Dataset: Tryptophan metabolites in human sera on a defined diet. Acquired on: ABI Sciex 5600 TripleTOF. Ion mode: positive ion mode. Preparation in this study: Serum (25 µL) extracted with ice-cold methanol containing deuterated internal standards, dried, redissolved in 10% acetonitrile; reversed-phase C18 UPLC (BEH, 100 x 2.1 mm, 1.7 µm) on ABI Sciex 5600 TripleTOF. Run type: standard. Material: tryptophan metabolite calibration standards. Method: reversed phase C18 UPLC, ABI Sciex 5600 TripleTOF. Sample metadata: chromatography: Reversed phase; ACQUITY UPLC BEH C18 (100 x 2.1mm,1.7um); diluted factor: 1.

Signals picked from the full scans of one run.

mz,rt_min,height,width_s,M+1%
223.970,1.19,3.1e3,9,-
178.966,1.19,2.6e3,7,-
301.995,1.19,2.3e3,9,-
61.014,1.19,2.2e3,9,-
150.966,1.19,2.1e3,7,-
134.969,1.19,1.3e3,14,-
62.993,1.19,1.0e3,14,-
65.998,1.19,5.5e2,7,-
149.958,1.19,4.8e2,9,-
62.022,1.19,4.0e2,9,-
340.912,1.19,3.9e2,9,-
195.970,1.23,4.5e3,12,12
133.961,1.23,2.1e3,11,-
167.971,1.23,1.5e3,12,-
98.003,1.23,1.4e3,9,-
180.965,1.23,8.4e2,9,-
78.784,1.23,8.0e2,11,-
101.011,1.23,7.8e2,14,-
161.960,1.23,4.6e2,11,-
193.975,1.23,4.0e2,11,-
162.991,1.27,1.2e3,21,-
371.152,1.27,1.2e3,11,-
241.015,1.27,1.2e3,9,-
163.973,1.27,7.0e2,11,-
254.020,1.27,6.9e2,14,-
107.960,1.27,6.3e2,64,-
273.960,1.27,6.2e2,11,-
391.334,1.27,5.7e2,16,-
131.965,1.27,5.3e2,9,-
372.148,1.27,5.3e2,14,-
191.957,1.27,5.2e2,14,-
131.999,1.27,5.1e2,14,-
128.982,1.27,4.6e2,14,-
138.966,1.27,4.1e2,11,-
234.008,1.27,4.0e2,18,-
91.063,1.27,3.9e2,11,-
243.912,1.27,3.8e2,23,-
199.131,1.27,3.7e2,21,-
140.087,1.27,3.6e2,9,-
136.969,1.27,3.0e2,11,-
209.990,1.27,2.9e2,11,-
155.124,1.27,2.9e2,16,-
371.360,1.27,2.8e2,9,-
192.161,1.27,2.6e2,14,-
130.062,1.46,3.5e2,60,-
112.966,1.69,3.2e3,53,-
113.973,1.69,1.0e3,51,-
208.967,1.69,6.5e2,60,-
156.982,1.69,6.0e2,69,-
159.980,1.69,6.0e2,67,-
100.965,1.69,5.6e2,60,-
245.919,1.69,4.6e2,21,-
111.971,1.69,4.5e2,11,-
149.107,1.69,3.7e2,62,-
271.296,1.69,3.5e2,30,-
184.117,1.69,3.4e2,16,-
140.002,1.69,3.4e2,44,-
126.067,1.69,3.2e2,14,-
218.892,1.69,3.2e2,41,-
135.008,1.69,3.1e2,30,-
235.195,1.69,3.0e2,25,-
218.127,1.69,2.8e2,16,-
352.357,1.92,3.0e3,25,-
117.946,1.92,2.3e3,51,-
145.945,1.92,2.1e3,48,6
89.947,1.92,2.1e3,67,-
97.976,1.92,1.3e3,67,-
143.973,1.92,1.3e3,51,-
195.934,1.92,1.2e3,60,-
353.361,1.92,1.2e3,37,-
157.983,1.92,1.2e3,53,-
98.970,1.92,1.1e3,60,-
186.079,1.92,1.0e3,55,-
186.977,1.92,9.8e2,62,17
129.082,1.92,8.1e2,23,14
371.149,1.92,7.7e2,30,-
225.284,1.92,7.6e2,23,-
114.982,1.92,7.0e2,51,-
391.335,1.92,6.8e2,12,22
162.014,1.92,6.7e2,53,-
123.067,1.92,6.5e2,57,-
175.996,1.92,6.4e2,60,-
149.039,1.92,6.2e2,46,-
136.075,1.92,5.7e2,55,-
258.918,1.92,5.0e2,32,-
219.200,1.92,4.9e2,32,-
275.923,1.92,4.5e2,48,-
101.973,1.92,4.3e2,62,-
372.151,1.92,4.1e2,28,-
293.891,1.92,3.1e2,21,-
129.983,1.92,3.1e2,67,-
87.951,1.92,3.1e2,46,-
237.966,1.92,2.9e2,14,-
110.070,1.92,2.8e2,46,-
373.147,1.92,2.8e2,28,-
100.942,1.92,2.7e2,9,-
202.130,1.92,2.5e2,16,-
303.922,2.00,4.9e2,25,-
206.047,2.00,4.6e2,32,-
99.053,2.00,3.1e2,25,-
196.932,2.00,2.9e2,23,-
177.002,2.00,2.8e2,55,-
235.197,2.00,2.5e2,34,-
141.002,2.03,6.9e2,64,-
96.969,2.07,5.9e3,64,-
158.978,2.07,5.6e3,53,-
130.979,2.07,4.6e3,53,9
126.981,2.07,9.4e2,51,14
128.963,2.07,8.2e2,51,-
145.969,2.07,6.2e2,53,-
465.507,2.07,6.0e2,23,-
297.293,2.07,6.0e2,18,-
241.281,2.07,5.4e2,39,-
140.107,2.07,4.8e2,48,-
127.051,2.07,4.7e2,48,-
142.980,2.07,4.5e2,71,-
384.349,2.07,4.4e2,28,-
464.500,2.07,4.4e2,21,-
155.099,2.07,4.2e2,18,-
313.183,2.07,4.1e2,44,-
358.249,2.07,4.0e2,16,-
109.111,2.07,4.0e2,64,-
229.244,2.07,3.9e2,7,-
84.966,2.07,3.8e2,64,-
351.351,2.07,3.7e2,23,-
341.137,2.07,3.6e2,11,-
279.126,2.07,3.5e2,18,-
223.933,2.07,3.4e2,23,-
270.314,2.07,3.3e2,14,-
143.096,2.07,2.8e2,25,-
220.206,2.07,2.8e2,30,-
118.950,2.07,2.7e2,62,-
139.125,2.07,2.6e2,28,-
213.947,2.07,2.6e2,46,-
192.087,2.11,5.5e2,9,-
209.117,2.11,5.5e2,16,-
59.052,2.11,4.6e2,57,-
55.012,2.11,2.8e2,53,-
217.885,2.15,4.7e2,32,-
260.968,2.15,2.7e2,39,-
171.098,2.15,2.7e2,18,-
144.973,2.15,2.6e2,46,-
144.095,2.49,1.8e3,7,-
355.114,2.49,4.4e2,18,-
203.077,2.49,4.1e2,14,-
172.997,2.49,3.7e2,9,-
271.295,2.49,3.6e2,14,-
185.005,2.49,3.6e2,14,-
194.141,2.49,2.9e2,11,-
213.946,2.49,2.7e2,12,-
195.142,2.49,2.6e2,14,-
102.962,2.49,2.5e2,12,-
73.950,2.53,3.8e2,133,-
128.083,2.57,3.2e2,14,-
187.080,2.57,3.0e2,14,-
184.905,2.57,3.0e2,9,-
117.970,2.95,3.1e2,44,-
352.357,3.18,1.2e3,25,35
241.281,3.18,3.1e2,41,-
55.011,3.26,2.9e2,28,-
217.131,3.38,4.5e2,44,-
187.081,3.38,3.5e2,9,-
55.937,3.41,6.6e2,76,-
69.998,3.41,3.0e2,41,-
391.337,3.45,9.8e2,9,22
465.507,3.45,8.3e2,9,-
358.247,3.45,5.5e2,14,-
153.071,3.45,5.0e2,11,-
383.342,3.45,5.0e2,9,-
135.957,3.45,4.8e2,9,-
372.150,3.45,4.6e2,9,-
225.985,3.45,4.4e2,25,-
131.999,3.45,3.7e2,9,-
148.950,3.45,3.7e2,11,-
341.137,3.45,3.6e2,9,-
335.168,3.45,3.5e2,28,21
384.352,3.45,3.4e2,14,-
121.039,3.45,3.3e2,9,-
147.967,3.45,3.0e2,11,-
234.010,3.45,3.0e2,14,-
229.244,3.45,2.9e2,11,-
69.998,3.99,3.1e2,18,-
114.101,4.03,5.0e2,11,-
175.996,4.18,3.8e2,16,-
241.281,4.22,2.5e2,23,-
352.357,4.26,1.1e3,11,-
97.974,4.26,8.0e2,18,-
353.361,4.26,7.0e2,9,-
141.973,4.26,6.7e2,16,-
159.980,4.26,6.4e2,14,-
136.075,4.26,5.6e2,14,-
142.980,4.26,4.3e2,14,-
118.097,4.26,4.2e2,18,-
313.183,4.26,3.7e2,14,-
130.062,4.26,3.3e2,21,-
465.506,4.26,3.2e2,16,-
140.002,4.26,3.1e2,14,-
196.909,4.26,3.1e2,11,-
371.151,4.26,3.1e2,14,-
110.070,4.26,3.1e2,9,-
